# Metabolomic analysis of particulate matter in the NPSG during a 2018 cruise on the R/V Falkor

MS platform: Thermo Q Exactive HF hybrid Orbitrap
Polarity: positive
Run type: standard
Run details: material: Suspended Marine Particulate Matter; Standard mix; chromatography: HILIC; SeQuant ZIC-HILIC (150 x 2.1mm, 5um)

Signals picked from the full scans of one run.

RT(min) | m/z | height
9.88 | 166.064 | 1.9e6
9.91 | 161.063 | 4.5e5
9.95 | 62.061 | 6.1e6
9.98 | 176.092 | 8.1e6
9.98 | 124.044 | 1.6e6
9.98 | 130.086 | 6.5e5
10.00 | 179.074 | 3.7e7
10.00 | 117.055 | 3.5e6
10.00 | 347.145 | 2.8e6
10.01 | 245.113 | 2.6e7
10.01 | 166.046 | 1.0e6
10.01 | 165.071 | 4.0e5
10.06 | 312.040 | 6.5e5
10.07 | 123.040 | 3.7e7
10.07 | 132.077 | 2.1e6
10.07 | 146.980 | 1.1e6
10.07 | 183.028 | 1.1e6
10.07 | 225.021 | 7.7e5
10.09 | 94.546 | 3.9e5
10.13 | 90.055 | 1.1e6
10.15 | 269.105 | 3.8e6
10.15 | 93.074 | 1.2e6
10.18 | 159.076 | 1.1e7
10.18 | 157.074 | 1.2e6
10.18 | 111.069 | 4.3e5
10.22 | 124.041 | 4.8e6
10.22 | 181.031 | 3.7e6
10.25 | 193.053 | 7.5e6
10.27 | 258.110 | 3.5e6
10.27 | 239.021 | 6.7e5
10.28 | 125.038 | 5.5e6
10.33 | 144.982 | 2.5e6
10.36 | 126.022 | 2.1e6
10.36 | 203.115 | 4.0e5
10.37 | 666.132 | 6.0e5
10.48 | 206.102 | 9.0e5
10.48 | 275.071 | 7.8e5
10.49 | 146.092 | 3.7e5
10.54 | 269.010 | 3.7e5
10.57 | 303.119 | 9.7e5
10.59 | 209.048 | 7.6e6
10.62 | 276.003 | 4.2e5
10.66 | 84.045 | 1.6e6
10.68 | 147.076 | 1.1e7
10.68 | 130.050 | 6.3e6
10.72 | 296.046 | 1.2e6
10.74 | 286.113 | 1.0e6
10.74 | 372.190 | 5.4e5
10.74 | 203.115 | 3.8e5
10.75 | 282.118 | 5.4e5
10.80 | 90.055 | 3.1e6
10.86 | 333.129 | 1.1e7
10.92 | 245.099 | 9.0e5
10.92 | 199.041 | 5.0e5
10.95 | 313.000 | 6.2e5
10.98 | 74.097 | 3.8e6
11.00 | 104.107 | 4.7e6
11.00 | 143.081 | 4.3e6
11.00 | 118.086 | 2.5e6
11.00 | 132.102 | 2.4e6
11.00 | 123.081 | 1.7e6
11.00 | 353.936 | 1.3e6
11.00 | 160.097 | 1.2e6
11.00 | 126.066 | 6.0e5
11.00 | 136.062 | 5.8e5
11.00 | 146.081 | 5.8e5
11.00 | 355.934 | 5.0e5
11.00 | 112.051 | 4.7e5
11.00 | 128.071 | 4.2e5
11.00 | 121.068 | 4.1e5
11.00 | 118.123 | 3.8e5
11.00 | 97.076 | 3.7e5
11.01 | 84.012 | 6.5e5
11.15 | 227.114 | 2.9e6
11.18 | 140.004 | 7.8e5
11.18 | 664.116 | 7.5e5
11.18 | 158.015 | 6.2e5
11.18 | 332.562 | 4.2e5
11.20 | 82.014 | 3.3e6
11.20 | 348.070 | 9.7e5
11.20 | 353.055 | 5.8e5
11.20 | 83.015 | 4.9e5
11.21 | 123.055 | 4.0e5
11.29 | 140.038 | 1.2e6
11.38 | 94.546 | 3.8e5
11.42 | 211.056 | 4.1e5
11.45 | 148.060 | 7.1e6
11.45 | 130.050 | 1.5e6
11.45 | 84.045 | 1.1e6
11.50 | 285.144 | 9.4e5
11.51 | 142.052 | 7.8e5
11.56 | 139.018 | 2.8e6
11.65 | 360.150 | 1.0e6
11.65 | 372.190 | 4.8e5
11.71 | 184.073 | 6.0e5
11.71 | 134.045 | 3.9e5
11.77 | 94.546 | 3.8e5
11.79 | 141.051 | 5.8e6
11.80 | 197.008 | 7.2e5
12.09 | 223.056 | 2.2e6
12.09 | 263.036 | 6.2e5
12.09 | 200.040 | 6.1e5
12.09 | 177.051 | 5.3e5
12.11 | 205.046 | 4.7e5
12.18 | 170.012 | 4.7e5
12.18 | 608.089 | 4.3e5
12.58 | 155.982 | 7.1e5
12.65 | 223.075 | 9.2e5
12.68 | 97.992 | 3.0e6
12.76 | 324.129 | 7.2e5
12.76 | 205.071 | 4.4e5
12.76 | 85.029 | 3.8e5
13.11 | 584.089 | 4.8e5
13.56 | 143.048 | 9.1e5
13.85 | 223.005 | 4.8e5
13.87 | 202.997 | 9.5e6
13.87 | 244.024 | 7.0e6
13.87 | 221.008 | 2.9e6
13.87 | 268.014 | 1.1e6
13.87 | 265.003 | 1.1e6
13.87 | 317.991 | 1.1e6
13.87 | 292.942 | 9.3e5
13.87 | 260.001 | 8.9e5
13.87 | 278.961 | 8.7e5
13.87 | 420.901 | 5.9e5
13.87 | 366.909 | 5.9e5
13.88 | 276.964 | 4.3e6
13.88 | 465.926 | 4.0e6
13.88 | 350.932 | 2.2e6
13.88 | 248.022 | 2.1e6
13.88 | 391.958 | 2.1e6
13.88 | 218.975 | 1.4e6
13.88 | 580.920 | 1.2e6
13.88 | 494.869 | 7.5e5
13.88 | 363.015 | 6.7e5
13.88 | 294.975 | 6.0e5
13.88 | 593.003 | 4.8e5
13.88 | 478.010 | 4.7e5
13.88 | 481.903 | 3.7e5
13.90 | 133.028 | 6.5e6
13.91 | 697.911 | 3.8e5
13.94 | 467.922 | 1.2e6
13.94 | 695.914 | 8.9e5
13.94 | 230.995 | 6.6e5
13.94 | 368.942 | 6.3e5
13.94 | 222.008 | 3.7e5
13.96 | 277.965 | 6.2e5
13.97 | 161.970 | 4.0e5
13.99 | 250.988 | 1.7e7
13.99 | 179.981 | 5.5e5
13.99 | 252.964 | 4.2e5
14.00 | 223.977 | 3.7e5
14.05 | 691.102 | 5.0e5
14.28 | 296.046 | 9.5e5
14.29 | 312.040 | 5.4e5
14.29 | 111.081 | 4.4e5
14.67 | 197.008 | 5.5e5
14.75 | 189.160 | 2.6e7
14.80 | 130.086 | 7.4e5
14.99 | 183.028 | 7.0e5
15.07 | 158.015 | 6.0e5
15.09 | 140.004 | 6.3e5
15.22 | 155.982 | 6.0e5
15.36 | 239.021 | 4.8e5
15.36 | 199.041 | 3.9e5
15.48 | 225.021 | 5.5e5
15.51 | 181.031 | 2.4e6
15.51 | 202.997 | 1.2e6
15.51 | 244.024 | 7.1e5
15.53 | 182.031 | 6.0e5
15.89 | 170.068 | 1.7e6
15.89 | 313.000 | 4.4e5
17.50 | 175.119 | 1.2e6
19.30 | 100.025 | 3.4e6
20.90 | 82.538 | 7.2e5
20.93 | 118.035 | 4.1e5
21.08 | 96.958 | 4.9e5
21.10 | 122.006 | 3.5e6
21.10 | 61.040 | 8.1e5
21.11 | 80.980 | 4.2e5
21.13 | 64.016 | 7.3e5
21.13 | 96.958 | 5.3e5
21.16 | 120.972 | 4.0e6
21.17 | 186.944 | 8.4e6
21.17 | 202.921 | 1.3e6
21.17 | 162.929 | 7.3e5
21.17 | 252.916 | 3.8e5
21.19 | 227.937 | 7.5e5
21.22 | 374.857 | 5.3e5
21.22 | 272.969 | 4.8e5
21.23 | 358.880 | 4.2e6
21.23 | 64.016 | 1.7e6
21.23 | 530.814 | 1.2e6
21.23 | 228.934 | 8.7e5
21.23 | 308.886 | 5.6e5
21.25 | 226.936 | 5.8e6
21.25 | 292.908 | 5.8e6
21.25 | 398.872 | 2.4e6
21.25 | 268.893 | 9.1e5
21.29 | 332.901 | 8.6e5
21.29 | 118.086 | 6.8e5
21.29 | 399.874 | 5.0e5
21.29 | 400.870 | 4.7e5
21.29 | 372.893 | 4.0e5
21.31 | 464.844 | 3.0e6
21.31 | 74.097 | 1.9e6
21.31 | 570.809 | 1.5e6
21.31 | 294.905 | 8.9e5
21.31 | 360.877 | 7.0e5
21.35 | 64.016 | 2.6e6
21.35 | 517.865 | 7.2e5
21.35 | 393.864 | 5.8e5
21.38 | 855.764 | 4.4e5
21.38 | 488.833 | 4.4e5
21.38 | 572.807 | 3.9e5
21.40 | 685.829 | 2.7e6
21.40 | 621.856 | 1.4e6
21.40 | 528.856 | 1.3e6
21.40 | 791.793 | 1.0e6
21.40 | 718.801 | 8.3e5
21.40 | 549.869 | 7.4e5
21.40 | 789.821 | 6.7e5
21.40 | 686.331 | 5.1e5
21.40 | 831.812 | 5.1e5
21.40 | 739.814 | 4.8e5
21.40 | 129.332 | 4.4e5
21.40 | 812.304 | 4.4e5
21.40 | 128.576 | 4.3e5
21.40 | 675.840 | 3.9e5
21.40 | 866.760 | 3.9e5
21.40 | 697.321 | 3.8e5
21.41 | 380.900 | 9.1e6
21.41 | 252.928 | 5.0e6
21.41 | 129.957 | 4.2e6
21.41 | 778.830 | 2.5e6
21.41 | 120.972 | 1.9e6
21.41 | 94.045 | 1.8e6
21.41 | 341.885 | 1.6e6
21.41 | 862.812 | 9.1e5
21.41 | 717.833 | 9.1e5
21.41 | 403.886 | 6.7e5
21.41 | 128.876 | 6.4e5
21.41 | 382.879 | 5.9e5
21.41 | 425.868 | 5.7e5
21.41 | 448.851 | 5.2e5
21.41 | 843.304 | 4.8e5
21.41 | 129.030 | 4.6e5
21.41 | 611.869 | 4.6e5
21.41 | 528.887 | 4.5e5
21.41 | 169.980 | 4.3e5
21.43 | 634.851 | 3.7e5
21.44 | 497.855 | 9.6e5
21.44 | 571.850 | 7.0e5
21.44 | 667.793 | 6.8e5
21.44 | 729.793 | 6.5e5
21.44 | 465.886 | 6.1e5
21.44 | 297.921 | 6.0e5
21.44 | 593.832 | 4.2e5
21.44 | 815.746 | 4.1e5
21.44 | 613.339 | 3.7e5
21.46 | 64.016 | 4.1e6
21.46 | 274.935 | 2.7e6
21.46 | 705.839 | 1.3e6
21.46 | 487.868 | 7.0e5
21.46 | 594.801 | 5.8e5
21.46 | 728.322 | 5.2e5
21.46 | 504.836 | 5.2e5
21.47 | 769.811 | 2.3e6
21.47 | 884.794 | 2.0e6
21.47 | 665.819 | 1.4e6
21.47 | 844.774 | 9.0e5
21.47 | 747.830 | 8.5e5
21.47 | 645.809 | 8.1e5
21.47 | 656.800 | 7.8e5
21.47 | 813.774 | 5.5e5
21.47 | 770.313 | 5.5e5
21.47 | 802.782 | 5.2e5
21.47 | 873.802 | 4.1e5
21.47 | 854.294 | 3.9e5
21.48 | 128.953 | 3.7e8
21.48 | 62.982 | 4.1e7
21.48 | 296.918 | 1.5e7
21.48 | 526.883 | 1.0e7
21.48 | 632.847 | 9.2e6
21.48 | 548.865 | 8.6e6
21.48 | 716.830 | 8.0e6
21.48 | 208.938 | 6.6e6
21.48 | 800.812 | 5.0e6
21.48 | 314.902 | 4.9e6
21.48 | 610.865 | 4.6e6
21.48 | 694.848 | 4.2e6
21.48 | 636.794 | 3.4e6
21.48 | 358.918 | 3.3e6
21.48 | 674.838 | 3.0e6
21.48 | 822.793 | 2.7e6
21.48 | 727.820 | 2.5e6
21.48 | 590.856 | 1.9e6
21.48 | 811.802 | 1.8e6
21.48 | 720.776 | 1.8e6
21.48 | 581.837 | 1.7e6
21.48 | 853.794 | 1.5e6
21.48 | 764.739 | 1.4e6
21.48 | 663.848 | 1.3e6
21.48 | 707.811 | 1.2e6
21.48 | 742.755 | 1.0e6
21.48 | 561.829 | 9.8e5
21.48 | 864.783 | 9.3e5
21.48 | 698.765 | 9.2e5
21.48 | 833.784 | 9.1e5
21.48 | 687.801 | 7.2e5
21.48 | 381.904 | 6.2e5
21.48 | 633.349 | 5.9e5
21.48 | 875.775 | 5.7e5
21.48 | 759.322 | 5.6e5
21.48 | 644.340 | 5.6e5
21.48 | 751.774 | 5.1e5
21.48 | 771.783 | 5.0e5
21.48 | 740.783 | 4.8e5
21.48 | 678.776 | 4.8e5
21.48 | 655.331 | 4.4e5
21.48 | 801.313 | 4.3e5
21.48 | 602.348 | 4.0e5
21.48 | 781.303 | 3.8e5
21.50 | 234.918 | 1.0e8
21.50 | 274.910 | 8.3e7
21.50 | 168.946 | 4.8e7
21.50 | 340.882 | 4.3e7
21.50 | 380.874 | 2.7e7
21.50 | 318.900 | 2.0e7
21.50 | 446.846 | 1.9e7
21.50 | 402.882 | 1.4e7
21.50 | 424.864 | 1.2e7
21.50 | 486.839 | 1.0e7
21.50 | 486.864 | 1.0e7
21.50 | 464.883 | 9.3e6
21.50 | 552.810 | 9.1e6
21.50 | 570.847 | 8.6e6
21.50 | 654.829 | 7.3e6
21.50 | 508.847 | 6.2e6
21.50 | 212.936 | 5.1e6
21.50 | 592.829 | 5.0e6
21.50 | 530.831 | 4.1e6
21.50 | 676.811 | 4.1e6
21.50 | 738.811 | 3.9e6
21.50 | 614.812 | 3.8e6
21.50 | 658.775 | 3.3e6
21.50 | 698.794 | 3.0e6
21.50 | 592.803 | 2.9e6
21.50 | 420.867 | 2.7e6
21.50 | 130.958 | 2.7e6
21.50 | 643.838 | 2.7e6
21.50 | 358.892 | 2.5e6
21.50 | 601.847 | 2.4e6
21.50 | 696.820 | 2.3e6
21.50 | 758.821 | 2.2e6
21.50 | 354.895 | 2.0e6
21.50 | 760.793 | 1.9e6
21.50 | 612.838 | 1.8e6
21.50 | 842.803 | 1.7e6
21.50 | 780.802 | 1.6e6
21.50 | 559.856 | 1.6e6
21.50 | 623.829 | 1.5e6
21.50 | 782.775 | 1.5e6
21.50 | 539.847 | 1.4e6
21.50 | 804.758 | 1.4e6
21.50 | 442.901 | 1.3e6
21.50 | 541.818 | 1.3e6
21.50 | 634.819 | 1.2e6
21.50 | 749.802 | 1.1e6
21.50 | 603.818 | 1.0e6
21.50 | 519.838 | 9.9e5
21.50 | 826.738 | 9.4e5
21.50 | 550.837 | 9.3e5
21.50 | 435.856 | 9.2e5
21.50 | 466.842 | 8.7e5
21.50 | 579.865 | 8.6e5
21.50 | 342.886 | 8.4e5
21.50 | 477.842 | 8.0e5
21.50 | 499.828 | 7.8e5
21.50 | 676.773 | 6.6e5
21.50 | 605.792 | 6.4e5
21.50 | 398.885 | 6.4e5
21.50 | 675.340 | 6.2e5
21.50 | 413.860 | 5.9e5
21.50 | 583.811 | 5.8e5
21.50 | 717.331 | 5.6e5
21.50 | 444.854 | 4.8e5
21.50 | 404.886 | 4.4e5
21.50 | 709.784 | 4.3e5
21.50 | 750.301 | 3.9e5
21.51 | 466.856 | 9.2e5
21.51 | 625.799 | 8.0e5
21.51 | 455.864 | 4.8e5
21.51 | 236.071 | 4.3e5
21.53 | 82.538 | 1.4e6
21.54 | 111.092 | 1.4e7
21.54 | 97.076 | 3.6e6
21.54 | 130.098 | 2.7e6
21.54 | 142.098 | 2.3e6
21.54 | 109.076 | 2.1e6
